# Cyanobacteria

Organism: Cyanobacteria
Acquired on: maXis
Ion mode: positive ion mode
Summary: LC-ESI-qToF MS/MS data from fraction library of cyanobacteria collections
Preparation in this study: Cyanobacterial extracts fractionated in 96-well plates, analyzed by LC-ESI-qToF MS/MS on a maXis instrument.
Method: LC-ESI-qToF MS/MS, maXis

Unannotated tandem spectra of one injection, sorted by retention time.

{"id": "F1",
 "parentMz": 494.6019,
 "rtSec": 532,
 "masses": [220.9333, 221.9904, 226.9526, 268.0654, 269.3244, 272.9449, 288.9151, 292.9131, 297.0757, 331.1802, 336.1853, 386.1353, 413.3108, 431.1704, 463.2670, 492.5532, 492.8036],
 "heights": [57, 51, 59, 68, 51, 71, 57, 78, 62, 51, 87, 52, 62, 62, 55, 100, 81]}

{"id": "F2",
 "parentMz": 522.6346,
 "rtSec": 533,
 "masses": [168.0872, 184.8922, 217.9680, 252.8867, 270.3139, 271.3172, 306.8853, 320.8513, 336.2182, 371.2169, 390.1222, 399.2418, 436.4579, 445.7437, 463.2671, 479.2490, 480.8359, 489.8090, 514.3879, 519.8314, 520.2624, 520.3123],
 "heights": [45, 44, 31, 30, 100, 33, 33, 30, 37, 30, 32, 37, 36, 31, 30, 35, 34, 30, 37, 30, 40, 31]}

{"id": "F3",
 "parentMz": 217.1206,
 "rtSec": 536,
 "masses": [128.9492, 134.0856, 135.9306, 140.9666, 163.9442, 167.0235, 186.9505, 197.9143, 198.1412, 201.0761, 202.9823, 215.1016, 215.1254],
 "heights": [73, 100, 73, 67, 80, 82, 93, 71, 67, 98, 91, 80, 71]}

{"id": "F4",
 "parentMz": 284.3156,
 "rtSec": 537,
 "masses": [145.1119, 170.1053, 180.0059, 183.1196, 185.0436, 245.1498, 265.1832, 267.1896, 268.2998],
 "heights": [100, 66, 66, 97, 98, 72, 43, 61, 62]}

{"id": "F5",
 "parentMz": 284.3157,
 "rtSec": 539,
 "masses": [111.0782, 113.1364, 123.1300, 127.1454, 145.0987, 169.1024, 170.1519, 173.0950, 184.2054, 200.2020, 215.0516, 218.0382, 223.1450, 229.1625, 238.1684, 243.2126, 257.2400, 268.3030, 269.2294],
 "heights": [70, 62, 53, 48, 49, 53, 53, 65, 58, 100, 51, 57, 51, 58, 56, 57, 55, 56, 62]}

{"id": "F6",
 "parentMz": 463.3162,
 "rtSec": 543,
 "masses": [158.9619, 240.8936, 242.2864, 276.9332, 287.0877, 289.9301, 303.1419, 321.3676, 325.0522, 379.8534, 393.2075, 452.8628, 463.3096],
 "heights": [41, 39, 35, 31, 46, 31, 31, 28, 30, 28, 52, 28, 100]}

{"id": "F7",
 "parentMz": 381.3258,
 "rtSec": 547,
 "masses": [97.1003, 109.1005, 128.0668, 174.9402, 215.9016, 221.2497, 237.8952, 239.2383, 246.8475, 258.8094, 291.8445, 297.9438, 313.0541, 315.9300, 334.8692, 338.1068, 339.2713, 365.3398, 379.1861, 379.1995, 379.2115],
 "heights": [20, 100, 25, 25, 24, 23, 20, 19, 22, 19, 20, 20, 19, 22, 21, 20, 20, 20, 22, 16, 25]}

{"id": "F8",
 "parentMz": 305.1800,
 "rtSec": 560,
 "masses": [183.8278, 192.0904, 219.8700, 237.8772, 239.9224, 243.1974, 256.9980, 271.9105, 287.1997, 287.2267, 300.9191, 303.1080, 303.1446],
 "heights": [49, 47, 79, 58, 53, 51, 53, 48, 49, 47, 56, 100, 60]}

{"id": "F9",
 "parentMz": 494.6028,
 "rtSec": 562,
 "masses": [116.0521, 166.0883, 220.9358, 226.9515, 253.1837, 275.1084, 288.9145, 300.9771, 359.2380, 362.9355, 378.8690, 385.2475, 427.8615, 451.1490, 457.4002, 459.2874, 465.7835, 471.7935, 473.1949, 491.2623, 491.9814, 492.5511],
 "heights": [42, 49, 44, 100, 38, 37, 53, 38, 50, 55, 39, 75, 40, 38, 37, 41, 42, 44, 50, 39, 51, 44]}

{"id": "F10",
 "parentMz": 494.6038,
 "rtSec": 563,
 "masses": [90.9820, 158.9615, 226.9508, 232.8301, 288.9270, 297.2151, 299.0807, 320.8713, 356.9139, 424.8857, 437.2420, 455.1719, 460.8142, 463.2779, 491.3052, 492.3202, 492.5406],
 "heights": [70, 59, 93, 51, 61, 72, 59, 52, 100, 54, 57, 61, 55, 84, 61, 51, 64]}

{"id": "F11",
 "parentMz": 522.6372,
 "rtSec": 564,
 "masses": [158.9628, 184.8898, 226.9623, 248.8736, 270.3136, 271.3141, 283.0859, 313.2047, 320.8610, 351.9768, 364.8863, 421.4232, 451.8289, 455.2062, 473.8912, 478.6550, 480.9912, 488.4869, 519.2870, 520.3182, 520.5850, 520.7825],
 "heights": [48, 48, 61, 38, 65, 47, 50, 42, 100, 38, 39, 38, 40, 42, 38, 51, 48, 43, 45, 39, 65, 45]}

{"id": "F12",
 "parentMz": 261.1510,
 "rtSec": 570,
 "masses": [111.0420, 191.9934, 192.0871, 204.8656, 205.0907, 219.1058, 234.9638, 249.1032, 258.2780, 259.0816, 259.1709, 259.2781],
 "heights": [43, 39, 39, 42, 38, 38, 43, 46, 41, 62, 100, 41]}

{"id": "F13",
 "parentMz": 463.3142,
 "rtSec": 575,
 "masses": [151.1487, 226.9473, 242.2788, 257.9420, 259.9508, 262.9192, 274.9232, 288.8736, 336.1331, 354.0966, 386.2239, 397.2311, 457.3698, 461.4080],
 "heights": [62, 51, 86, 97, 95, 64, 81, 70, 70, 59, 100, 84, 60, 71]}

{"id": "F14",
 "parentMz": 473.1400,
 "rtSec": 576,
 "masses": [116.0511, 117.0529, 128.1478, 171.0091, 172.1139, 173.1181, 197.9722, 200.9482, 207.0900, 210.1075, 270.0227, 287.0805, 296.0342, 319.1345, 338.1352, 375.2133, 402.9983, 431.2837, 471.1034, 471.2613, 471.2997, 471.3606],
 "heights": [14, 7, 9, 9, 36, 7, 8, 7, 6, 10, 7, 6, 10, 7, 7, 6, 8, 8, 100, 11, 6, 7]}

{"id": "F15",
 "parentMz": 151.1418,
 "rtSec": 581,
 "masses": [92.0443, 107.0815, 120.0790, 121.0872, 134.0958, 135.1040, 136.1068],
 "heights": [22, 25, 25, 24, 70, 100, 23]}

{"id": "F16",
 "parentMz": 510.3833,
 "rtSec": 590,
 "masses": [179.0510, 232.1417, 253.1486, 256.3149, 268.9678, 269.9543, 284.3027, 284.3396, 308.9043, 315.1659, 358.2615, 373.2197, 417.2429, 441.2837, 464.3413, 473.8137, 499.8233, 507.3210, 507.8033, 507.8631, 508.3235, 508.5804],
 "heights": [6, 9, 7, 7, 7, 7, 7, 8, 7, 6, 8, 8, 8, 7, 8, 7, 8, 19, 8, 14, 17, 100]}

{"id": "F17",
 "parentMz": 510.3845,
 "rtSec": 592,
 "masses": [129.9926, 234.1380, 242.9331, 254.1407, 260.8868, 270.3208, 282.3284, 289.8895, 375.9543, 423.2190, 442.8823, 445.2892, 453.7817, 464.4961, 472.1177, 476.7987, 485.3001, 507.3228, 507.7967, 507.8415, 508.3300, 508.5805],
 "heights": [9, 9, 9, 9, 9, 8, 14, 9, 9, 9, 13, 9, 9, 9, 8, 9, 14, 30, 10, 10, 9, 100]}

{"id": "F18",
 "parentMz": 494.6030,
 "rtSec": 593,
 "masses": [172.1275, 226.9517, 242.2915, 263.8819, 270.3174, 288.9144, 296.8591, 298.2526, 305.9720, 362.9213, 381.8882, 435.2190, 451.7874, 464.5132, 471.7978, 471.8410, 491.2887, 491.3195, 492.3029, 492.5481, 492.7849, 492.9749],
 "heights": [23, 100, 24, 31, 34, 29, 26, 31, 25, 23, 28, 24, 32, 25, 24, 27, 32, 35, 25, 73, 32, 27]}

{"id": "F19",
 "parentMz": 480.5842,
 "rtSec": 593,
 "masses": [158.9606, 226.9536, 242.2822, 256.2960, 259.9403, 271.3228, 379.2099, 415.2743, 464.5475],
 "heights": [74, 96, 86, 74, 96, 100, 90, 72, 88]}

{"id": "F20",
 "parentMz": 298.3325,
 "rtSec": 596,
 "masses": [133.1007, 159.9654, 184.8885, 196.0926, 205.0078, 214.0834, 228.9572, 243.2151, 252.1491, 275.2533, 283.2032, 296.1597],
 "heights": [94, 100, 74, 90, 74, 82, 86, 70, 86, 72, 88, 98]}

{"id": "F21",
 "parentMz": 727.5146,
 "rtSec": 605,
 "masses": [197.9788, 200.9486, 226.9503, 227.2025, 253.8712, 254.8804, 255.0520, 261.1512, 294.9492, 368.3617, 387.1949, 416.8694, 452.3755, 453.1503, 456.8600, 587.3420, 593.8073, 598.3592, 660.8758, 692.9503, 723.4174, 723.5073],
 "heights": [30, 39, 100, 34, 44, 32, 34, 34, 43, 29, 36, 34, 36, 38, 43, 30, 30, 34, 31, 41, 30, 73]}

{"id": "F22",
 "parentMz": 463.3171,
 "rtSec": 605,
 "masses": [158.9662, 226.9528, 271.0738, 311.2082, 393.2085, 418.0851, 460.3290, 461.2655, 461.3300, 461.7966],
 "heights": [66, 66, 46, 54, 100, 63, 35, 65, 51, 52]}

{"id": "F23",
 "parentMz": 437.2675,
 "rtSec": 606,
 "masses": [133.0940, 184.8920, 185.8806, 259.1197, 310.1559, 320.8697, 357.9078, 358.2617, 388.8529, 434.1735, 434.2191, 434.2851, 434.3684, 435.1519, 435.2213],
 "heights": [69, 52, 53, 48, 82, 75, 51, 69, 51, 52, 73, 45, 53, 62, 100]}

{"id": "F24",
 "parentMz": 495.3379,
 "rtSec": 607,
 "masses": [158.9638, 186.8881, 191.1777, 226.2552, 226.9517, 242.2910, 248.7856, 261.1924, 270.3234, 288.9201, 292.9630, 351.1446, 361.1745, 362.9245, 414.2643, 453.3060, 457.1098, 463.7726, 464.2849, 492.5435, 493.2258, 493.5533],
 "heights": [20, 24, 22, 21, 100, 28, 20, 25, 20, 20, 20, 23, 20, 45, 21, 20, 21, 38, 20, 42, 59, 30]}

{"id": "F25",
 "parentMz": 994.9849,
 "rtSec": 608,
 "masses": [132.9973, 158.9659, 174.9397, 226.9523, 379.9224, 430.9051, 469.9134, 473.9646, 515.8760, 522.5956, 523.6000, 524.6074, 524.8588, 525.4026, 526.6107, 592.3472, 660.8026, 663.9726, 725.8743, 807.8033, 907.5375, 923.5889],
 "heights": [3, 4, 3, 12, 3, 5, 3, 3, 3, 100, 32, 11, 4, 4, 4, 3, 4, 3, 4, 4, 4, 4]}

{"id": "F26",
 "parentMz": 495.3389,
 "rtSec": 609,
 "masses": [158.9631, 226.9505, 242.2900, 247.0685, 252.8728, 257.2550, 270.3102, 294.9423, 358.8788, 362.9255, 363.7997, 389.8648, 415.1597, 433.1324, 454.1747, 463.7562, 484.1816, 489.8221, 492.4480, 492.5520, 493.3074, 493.5472],
 "heights": [13, 100, 12, 13, 12, 11, 12, 16, 11, 41, 12, 13, 12, 11, 12, 16, 13, 11, 11, 19, 14, 19]}

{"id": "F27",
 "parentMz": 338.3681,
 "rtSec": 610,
 "masses": [134.9991, 149.1337, 151.1459, 170.1518, 184.1729, 198.1848, 199.2090, 201.1064, 205.1963, 223.2664, 232.0265, 240.2237, 247.1535, 251.2432, 268.2709, 269.1604, 271.0899, 303.3032, 304.3081, 321.3160, 322.3165, 336.2610],
 "heights": [28, 21, 22, 40, 24, 36, 43, 26, 21, 30, 23, 21, 25, 22, 21, 21, 23, 51, 36, 100, 49, 43]}

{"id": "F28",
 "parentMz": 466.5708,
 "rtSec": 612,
 "masses": [129.0550, 199.0883, 226.9475, 242.2449, 265.9745, 297.1057, 310.2644, 379.2174, 380.1246, 400.8047, 447.3950, 462.3326, 463.2910, 463.7743, 464.2860],
 "heights": [57, 46, 50, 44, 46, 73, 48, 43, 44, 44, 54, 54, 100, 61, 70]}

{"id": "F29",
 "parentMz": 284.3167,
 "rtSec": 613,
 "masses": [90.9819, 100.9530, 107.9725, 112.0862, 114.0901, 126.9654, 128.0642, 144.0999, 158.9662, 160.1363, 168.1714, 171.1129, 195.9835, 217.1039, 226.9532, 241.1553, 245.1081, 245.2545, 265.1496, 265.2281, 269.3099, 279.1553],
 "heights": [55, 65, 70, 70, 76, 67, 79, 100, 76, 77, 58, 62, 58, 59, 82, 62, 67, 59, 61, 71, 67, 53]}

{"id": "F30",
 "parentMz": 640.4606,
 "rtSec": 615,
 "masses": [158.9675, 172.9581, 226.9521, 227.0878, 232.9774, 265.9683, 271.1547, 283.2596, 287.1508, 301.2177, 363.9437, 513.2732, 548.7141, 569.3108, 570.7018, 574.3584, 583.8970, 592.3077, 635.4090, 637.3541, 638.0450, 638.3315],
 "heights": [44, 41, 100, 45, 46, 47, 43, 46, 80, 45, 40, 41, 50, 64, 43, 41, 39, 44, 61, 44, 41, 58]}

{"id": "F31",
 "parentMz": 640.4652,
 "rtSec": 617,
 "masses": [116.0475, 125.1070, 158.9603, 172.0750, 200.9538, 226.9593, 266.9350, 282.3130, 331.1826, 332.9484, 350.8912, 364.9242, 373.1386, 428.9025, 430.8994, 512.8661, 560.2551, 569.3169, 607.8673, 637.4178, 638.4202, 638.6089],
 "heights": [47, 57, 38, 37, 53, 39, 44, 40, 45, 38, 40, 41, 40, 57, 46, 47, 39, 100, 40, 37, 66, 42]}

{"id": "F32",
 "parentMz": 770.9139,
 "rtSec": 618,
 "masses": [156.9895, 158.9630, 200.9510, 226.9518, 228.9647, 244.9808, 298.1422, 340.1983, 342.2198, 362.9269, 374.8626, 430.9168, 483.3156, 498.8994, 524.8864, 566.8926, 578.3721, 580.5276, 634.8747, 635.0038, 702.4170, 768.4691],
 "heights": [9, 14, 12, 100, 9, 9, 12, 10, 9, 26, 10, 62, 9, 34, 9, 36, 9, 9, 30, 9, 9, 10]}

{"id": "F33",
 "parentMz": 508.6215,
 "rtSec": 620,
 "masses": [107.0070, 127.1470, 180.9646, 213.0738, 220.2611, 226.9463, 235.0605, 243.2827, 270.3181, 333.1910, 414.7903, 421.2384, 427.2850, 437.2368, 441.2974, 464.5211, 467.8582, 475.2773, 492.7124, 505.1825, 505.3003, 506.8692],
 "heights": [44, 37, 35, 38, 44, 62, 42, 35, 36, 40, 38, 40, 73, 51, 100, 35, 35, 36, 37, 37, 40, 45]}

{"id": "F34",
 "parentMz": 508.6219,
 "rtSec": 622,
 "masses": [174.0247, 193.0639, 226.9481, 270.3164, 272.3157, 306.8900, 316.8132, 338.0905, 341.1744, 346.9728, 382.1707, 418.8771, 421.1485, 427.2796, 433.7615, 438.2794, 439.1782, 441.7715, 441.8440, 464.8159, 475.3033, 506.5674],
 "heights": [52, 55, 76, 55, 59, 100, 66, 52, 54, 60, 54, 57, 59, 54, 70, 61, 56, 56, 52, 65, 62, 83]}

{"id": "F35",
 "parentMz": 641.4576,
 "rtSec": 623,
 "masses": [158.9650, 199.9814, 215.1030, 250.2593, 252.8883, 279.2283, 376.1998, 379.9605, 381.2998, 400.2618, 434.9517, 463.2728, 469.9091, 507.2074, 540.9019, 557.2579, 570.3118, 571.3102, 573.3475, 606.0964, 619.8953, 639.4069],
 "heights": [7, 8, 9, 8, 7, 7, 9, 7, 9, 8, 8, 7, 8, 7, 7, 10, 7, 10, 6, 10, 8, 100]}

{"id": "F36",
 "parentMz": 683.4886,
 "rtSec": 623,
 "masses": [158.9601, 174.1036, 189.0923, 191.9211, 208.9004, 226.9513, 268.9606, 299.0185, 301.1832, 311.2949, 362.9288, 429.0792, 436.2768, 483.1880, 495.2512, 522.5814, 549.2689, 604.6085, 614.3455, 635.3388, 649.1556, 651.9092],
 "heights": [31, 34, 30, 34, 26, 100, 30, 32, 31, 32, 32, 26, 31, 26, 29, 29, 42, 28, 27, 30, 42, 32]}

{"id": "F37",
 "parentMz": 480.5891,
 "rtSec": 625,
 "masses": [155.1422, 206.1169, 207.8030, 209.0440, 210.1127, 228.2645, 258.2773, 266.9604, 280.0800, 307.1831, 331.0767, 343.0734, 344.2259, 407.1902, 413.2677, 441.2946, 450.2345, 468.8398, 477.1616, 477.3036, 478.5752],
 "heights": [43, 43, 39, 55, 43, 38, 53, 40, 44, 37, 51, 37, 28, 52, 53, 100, 44, 43, 44, 44, 42]}

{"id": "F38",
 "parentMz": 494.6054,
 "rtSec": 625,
 "masses": [166.0901, 184.8910, 219.0902, 226.9514, 237.1395, 237.2284, 240.2722, 242.2918, 288.9162, 322.8590, 362.9216, 427.2861, 433.2517, 437.2286, 453.7923, 463.2854, 469.8269, 471.7914, 491.2997, 492.1248, 492.3942, 492.5485],
 "heights": [21, 19, 17, 100, 16, 18, 20, 19, 17, 19, 28, 22, 18, 20, 26, 23, 19, 16, 16, 21, 18, 32]}

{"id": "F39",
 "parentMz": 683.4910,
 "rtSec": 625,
 "masses": [226.9475, 228.9504, 265.9679, 278.1851, 288.9167, 295.8918, 313.1298, 355.1148, 355.1523, 371.2260, 483.8918, 487.3252, 502.7982, 566.8810, 597.3104, 614.0574, 614.3489, 650.4229, 679.4316, 681.3820, 681.4307, 681.4926],
 "heights": [73, 48, 42, 53, 41, 48, 44, 53, 45, 41, 41, 44, 47, 46, 42, 48, 100, 44, 44, 44, 52, 73]}

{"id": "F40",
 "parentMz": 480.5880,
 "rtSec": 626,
 "masses": [173.0783, 242.2812, 249.1085, 254.2856, 256.3076, 270.3163, 283.1755, 396.1718, 427.1848, 437.1621, 437.2744, 441.2932, 442.3194, 464.5335, 476.5316, 477.3181, 477.7225, 478.2968, 478.7974],
 "heights": [53, 76, 54, 64, 100, 92, 56, 51, 56, 56, 58, 88, 61, 60, 54, 62, 57, 64, 71]}

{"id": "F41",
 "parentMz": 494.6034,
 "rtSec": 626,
 "masses": [122.9837, 158.9609, 224.1228, 226.9531, 242.2936, 244.2924, 270.3165, 271.3118, 287.1481, 362.9261, 396.7067, 428.2866, 430.9231, 453.1907, 453.7966, 463.2846, 463.7654, 464.7943, 491.2897, 492.2869, 492.5446, 492.7785],
 "heights": [39, 37, 37, 79, 35, 33, 32, 38, 36, 35, 44, 50, 39, 33, 34, 100, 34, 38, 60, 61, 75, 50]}

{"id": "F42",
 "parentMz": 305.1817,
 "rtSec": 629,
 "masses": [172.9188, 231.0873, 236.9835, 285.2186, 303.1055, 303.1436, 303.2344, 303.2864],
 "heights": [34, 30, 39, 35, 37, 100, 32, 33]}

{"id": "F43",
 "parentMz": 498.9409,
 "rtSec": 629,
 "masses": [123.1140, 158.9655, 162.9409, 172.1191, 197.9803, 226.9509, 227.9519, 230.9209, 252.8726, 252.9042, 362.9286, 427.2839, 463.2645, 476.9534, 480.2356, 495.5257, 495.5743, 495.8347, 496.3121, 496.5712, 496.8511, 497.3275],
 "heights": [7, 18, 7, 7, 7, 100, 9, 8, 7, 8, 14, 7, 10, 7, 8, 9, 21, 9, 8, 11, 7, 8]}

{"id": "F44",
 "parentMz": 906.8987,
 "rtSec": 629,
 "masses": [126.9004, 158.9653, 159.9626, 226.9510, 227.2137, 294.9306, 362.9203, 416.4374, 430.9101, 431.9278, 498.8943, 515.8754, 533.7574, 546.9349, 583.3875, 634.8688, 702.8647, 728.8303, 770.8404, 817.7809, 903.5566, 904.5723],
 "heights": [10, 10, 10, 100, 12, 10, 14, 11, 23, 10, 21, 10, 10, 12, 11, 33, 13, 12, 12, 10, 14, 16]}

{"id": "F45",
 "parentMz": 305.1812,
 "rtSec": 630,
 "masses": [230.2411, 233.8968, 260.8867, 303.1093, 303.1448],
 "heights": [36, 56, 42, 100, 66]}

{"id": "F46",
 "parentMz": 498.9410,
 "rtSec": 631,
 "masses": [158.9632, 178.1225, 184.8885, 222.8409, 226.9509, 252.8858, 265.9570, 294.9425, 301.1245, 305.9153, 362.9212, 388.8477, 389.8607, 430.9153, 431.2665, 433.1984, 457.1647, 494.8085, 495.5718, 496.5628, 497.2701, 497.3036],
 "heights": [13, 8, 8, 8, 100, 8, 7, 13, 7, 7, 12, 8, 7, 10, 7, 6, 6, 6, 11, 11, 10, 7]}

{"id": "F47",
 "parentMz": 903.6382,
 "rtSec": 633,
 "masses": [226.9506, 265.9669, 294.9359, 337.9409, 362.9224, 420.2267, 427.8685, 430.9117, 433.2194, 465.2156, 483.3326, 483.5622, 498.8938, 556.8547, 566.8822, 567.8761, 634.8806, 702.8627, 767.8036, 770.8430, 834.2516, 838.7545],
 "heights": [100, 8, 16, 8, 8, 8, 9, 19, 11, 12, 8, 8, 8, 9, 13, 8, 15, 10, 9, 15, 9, 9]}

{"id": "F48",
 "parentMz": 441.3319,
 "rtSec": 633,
 "masses": [166.0187, 198.9504, 198.9757, 226.9518, 230.1417, 236.9899, 268.2989, 279.1224, 291.2286, 304.9767, 306.8902, 317.0688, 398.1950, 438.2491, 438.2995, 438.5120, 439.2454, 439.2823, 439.3404],
 "heights": [49, 52, 59, 49, 48, 54, 54, 45, 52, 73, 43, 46, 45, 84, 48, 44, 100, 32, 40]}

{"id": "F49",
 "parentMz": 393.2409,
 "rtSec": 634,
 "masses": [158.9622, 167.1796, 187.1003, 189.0870, 191.0924, 279.3318, 305.0879, 305.7208, 327.2112, 389.2327, 390.2226, 390.3484, 391.0918, 391.1981, 391.2549],
 "heights": [43, 38, 48, 49, 46, 39, 38, 42, 44, 46, 49, 67, 40, 100, 39]}

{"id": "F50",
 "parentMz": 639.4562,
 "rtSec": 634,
 "masses": [158.9652, 226.9549, 240.1463, 271.0666, 283.2645, 293.2661, 303.1343, 311.2909, 337.0126, 375.1977, 397.2228, 423.1730, 437.1879, 456.3529, 503.3438, 552.8662, 569.3101, 571.3177, 594.6158, 617.8965, 636.4166, 637.4678],
 "heights": [55, 59, 37, 43, 49, 36, 31, 47, 37, 35, 38, 47, 32, 34, 42, 43, 100, 34, 34, 34, 32, 33]}

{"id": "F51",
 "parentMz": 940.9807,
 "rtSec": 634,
 "masses": [158.9627, 177.1150, 203.0607, 226.9489, 245.7942, 265.9606, 285.1887, 292.9698, 342.2196, 401.9521, 410.9419, 421.8887, 430.9221, 522.5981, 522.8503, 523.6011, 524.6006, 561.2397, 702.8585, 809.8745, 838.8329, 872.8561],
 "heights": [14, 8, 10, 32, 10, 12, 10, 10, 11, 10, 10, 11, 11, 100, 8, 54, 25, 10, 17, 9, 10, 12]}

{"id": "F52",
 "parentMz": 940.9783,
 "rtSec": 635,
 "masses": [158.9584, 197.9772, 209.0410, 226.9503, 265.9635, 269.9597, 327.9162, 362.9229, 425.1513, 430.9130, 485.8327, 494.5584, 498.9176, 520.5811, 522.5958, 523.5991, 524.5952, 644.2312, 737.8929, 838.8347, 839.3439, 872.8304],
 "heights": [5, 5, 4, 14, 5, 5, 4, 6, 4, 10, 5, 6, 7, 6, 100, 41, 9, 4, 4, 6, 4, 5]}

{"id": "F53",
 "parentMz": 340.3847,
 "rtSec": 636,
 "masses": [134.8621, 134.9999, 160.1258, 167.0324, 171.0292, 180.0500, 184.8895, 192.0006, 197.0849, 204.0593, 205.0810, 235.1212, 285.2079, 295.1901],
 "heights": [61, 90, 57, 75, 67, 66, 71, 79, 100, 75, 61, 69, 74, 62]}

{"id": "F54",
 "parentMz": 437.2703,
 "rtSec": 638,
 "masses": [94.1210, 176.0040, 184.8966, 233.1118, 234.9900, 244.0620, 265.9889, 300.1957, 308.7401, 320.8515, 349.2778, 353.2046, 369.2079, 371.1620, 375.7169, 388.8429, 389.1686, 427.4928, 433.2098, 434.2869, 435.2249, 435.2845],
 "heights": [52, 45, 52, 66, 44, 46, 62, 45, 47, 100, 41, 60, 45, 48, 43, 54, 47, 44, 48, 66, 54, 44]}

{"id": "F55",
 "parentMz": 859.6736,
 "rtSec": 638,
 "masses": [158.9604, 226.9491, 243.9470, 262.9213, 294.9441, 315.1502, 316.1632, 430.9014, 440.2623, 441.2960, 442.2998, 443.3032, 444.3050, 483.3159, 522.6021, 523.5979, 586.7890, 639.4265, 657.8472, 663.7807, 856.3131, 859.6860],
 "heights": [9, 10, 4, 5, 6, 7, 7, 4, 5, 100, 31, 14, 5, 4, 16, 5, 4, 5, 4, 4, 4, 5]}

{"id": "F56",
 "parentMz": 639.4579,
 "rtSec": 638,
 "masses": [133.0795, 156.0678, 158.9622, 226.9485, 227.9517, 278.1118, 283.2634, 291.8765, 296.1893, 301.1169, 430.9173, 435.9101, 459.2891, 474.1753, 516.2902, 528.2632, 553.3043, 566.8899, 569.3144, 591.2899, 603.8734, 637.3842],
 "heights": [43, 51, 39, 100, 48, 43, 72, 41, 38, 43, 41, 42, 90, 45, 48, 39, 43, 50, 68, 42, 41, 56]}

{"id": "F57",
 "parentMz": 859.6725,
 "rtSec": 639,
 "masses": [200.9507, 226.9512, 252.8769, 315.1603, 315.2119, 320.8633, 333.7144, 362.9275, 366.3086, 384.4030, 387.4050, 430.9073, 438.4990, 441.2954, 441.3563, 441.4958, 442.2985, 443.2999, 447.3769, 457.2752, 522.6132, 566.9053],
 "heights": [3, 4, 3, 3, 3, 5, 3, 5, 2, 3, 3, 3, 4, 100, 6, 3, 30, 6, 3, 3, 3, 3]}

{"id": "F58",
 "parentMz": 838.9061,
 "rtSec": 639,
 "masses": [90.9724, 125.0201, 133.0867, 206.8749, 226.9506, 228.9597, 242.9230, 294.9413, 362.9289, 368.8799, 383.9506, 417.3434, 430.9111, 431.9176, 474.9435, 498.9058, 504.8711, 566.8915, 634.8703, 635.8906, 702.8640, 771.4809],
 "heights": [9, 8, 9, 8, 100, 8, 8, 10, 20, 8, 9, 8, 23, 14, 8, 24, 8, 45, 15, 9, 34, 12]}

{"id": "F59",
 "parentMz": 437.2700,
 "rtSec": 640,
 "masses": [165.0073, 184.8891, 188.0348, 215.0535, 226.9648, 252.8747, 256.2728, 300.9656, 320.8636, 369.2048, 371.1497, 371.8131, 402.7539, 417.2784, 427.8352, 434.2926, 435.2259],
 "heights": [42, 76, 48, 57, 54, 100, 42, 36, 41, 46, 42, 43, 49, 47, 36, 33, 73]}

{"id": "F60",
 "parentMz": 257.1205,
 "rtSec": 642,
 "masses": [175.0609],
 "heights": [100]}

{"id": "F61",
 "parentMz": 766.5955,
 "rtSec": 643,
 "masses": [107.0072, 158.9622, 219.2115, 226.9505, 227.9586, 307.8923, 352.0738, 395.9194, 424.4513, 430.9160, 498.8972, 559.1396, 566.8762, 566.9155, 567.8995, 632.8195, 634.8623, 685.4738, 702.8667, 705.2866, 730.4710, 762.5453],
 "heights": [8, 14, 9, 100, 11, 9, 8, 8, 9, 25, 18, 9, 11, 9, 9, 9, 17, 9, 12, 9, 9, 12]}

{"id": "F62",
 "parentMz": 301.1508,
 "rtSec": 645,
 "masses": [113.0595, 133.0821, 135.0889, 145.1231, 184.8879, 186.8851, 187.2090, 188.0675, 188.9609, 196.8452, 225.1877, 232.9786, 252.8727, 267.2110, 278.0891, 282.9882, 284.1744, 298.2386, 298.2997, 299.1522, 299.2207, 299.3131],
 "heights": [31, 31, 27, 33, 100, 41, 45, 29, 31, 30, 27, 25, 34, 24, 24, 41, 35, 36, 31, 20, 28, 55]}

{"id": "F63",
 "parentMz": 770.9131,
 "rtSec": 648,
 "masses": [133.0836, 158.9630, 226.9512, 265.9583, 286.9719, 362.9263, 363.9320, 417.3391, 430.9125, 485.8111, 489.2908, 498.9017, 498.9399, 524.8304, 535.4456, 566.8837, 634.8653, 635.0273, 637.0045, 702.8702, 766.4221, 768.5317],
 "heights": [11, 17, 100, 9, 9, 34, 8, 15, 41, 9, 9, 41, 14, 8, 9, 33, 31, 9, 9, 10, 8, 14]}
